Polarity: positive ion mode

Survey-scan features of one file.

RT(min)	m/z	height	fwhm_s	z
2.93	243.137	2.8e1	2	-
2.93	112.956	1.0e1	2	-
2.94	158.001	1.5e1	5	-
2.95	112.017	1.2e1	8	-
2.96	332.224	1.2e1	3	-
2.97	114.972	1.5e1	8	-
2.99	155.005	1.2e1	5	-
3.02	110.013	7.1e0	6	-
3.03	186.963	2.9e1	23	-
3.03	143.046	7.1e0	3	-
3.05	102.019	7.1e0	5	-
3.06	502.142	2.6e1	3	-
3.07	159.971	9.6e0	4	-
3.09	231.175	3.4e1	4	-
3.09	154.994	1.9e1	4	-
3.11	115.966	1.4e1	7	-
3.13	229.157	3.5e1	6	-
3.13	111.024	2.5e1	3	-
3.13	112.019	1.3e1	4	-
3.14	110.020	1.0e1	5	-
3.16	102.096	1.6e1	7	-
3.16	112.962	1.5e1	3	-
3.16	143.968	9.1e0	4	-
3.20	166.081	1.1e1	4	-
3.21	102.094	1.5e1	4	-
3.21	145.929	1.1e1	4	-
3.22	406.136	2.0e1	3	-
3.22	593.218	1.5e1	2	-
3.22	158.003	1.5e1	6	-
3.23	130.969	4.3e1	10	-
3.23	171.997	9.1e0	5	-
3.23	442.031	7.7e0	3	-
3.24	307.175	5.3e1	3	-
3.26	130.971	3.9e1	11	-
3.26	114.978	1.2e1	5	-
3.27	158.006	1.3e1	3	-
3.28	139.025	7.1e0	3	-
3.28	727.217	7.1e0	3	-
3.31	115.968	1.2e1	9	-
3.31	155.001	1.1e1	3	-
3.32	139.020	7.1e0	4	-
3.33	102.016	7.5e0	10	-
3.34	757.220	2.5e1	3	-
3.35	265.160	3.8e1	2	-
3.35	100.511	8.1e0	4	-
3.36	128.955	4.4e1	15	-
3.37	110.019	1.0e1	3	-
3.37	263.146	1.0e1	3	-
3.37	110.023	1.2e1	5	-
3.38	114.088	1.9e1	3	-
3.39	599.158	2.4e1	4	-
3.40	111.987	1.3e1	9	-
3.40	102.012	8.1e0	4	-
3.41	158.009	2.1e1	9	-
3.42	143.961	1.1e1	9	-
3.43	154.998	2.1e1	7	-
3.43	145.935	1.3e1	5	-
3.44	117.937	8.1e0	11	-
3.45	141.962	5.3e1	42	-
3.45	112.019	9.9e0	10	-
3.47	159.971	1.2e1	7	-
3.50	111.980	1.2e1	5	-
3.51	130.969	4.6e1	12	-
3.51	374.239	1.8e1	4	-
3.53	154.995	1.1e1	2	-
3.53	433.235	1.1e1	3	-
3.53	436.177	1.9e1	5	-
3.55	127.078	3.3e1	3	-
3.55	457.122	2.1e1	4	-
3.56	279.147	3.6e1	3	-
3.56	117.096	2.8e1	3	-
3.56	110.021	1.0e1	6	-
3.56	182.983	8.1e0	4	-
3.57	438.204	5.0e1	4	-
3.58	114.976	1.4e1	6	-
3.59	295.135	2.1e1	4	-
3.59	112.961	1.0e1	4	-
3.60	613.154	6.0e1	3	-
3.60	583.391	2.1e1	4	-
3.61	607.620	5.3e1	2	2
3.61	1215.214	5.1e1	3	-
3.61	680.079	3.1e1	2	-
3.61	583.872	1.7e1	3	-
3.61	682.093	1.3e1	2	-
3.61	1183.279	1.1e1	3	-
3.62	595.154	1.1e1	5	-
3.62	725.077	8.1e0	3	-
3.62	604.154	7.2e0	3	-
3.63	100.509	9.1e0	4	-
3.63	110.018	9.1e0	7	-
3.64	115.968	1.4e1	3	-
3.64	117.942	9.2e0	8	-
3.65	158.005	1.7e1	10	-
3.65	182.991	1.4e1	3	-
3.65	102.018	9.1e0	4	-
3.66	137.986	8.6e0	4	-
3.67	186.960	2.5e1	4	-
3.67	479.091	8.1e0	3	-
3.68	293.128	2.1e1	3	-
3.68	520.038	8.1e0	3	-
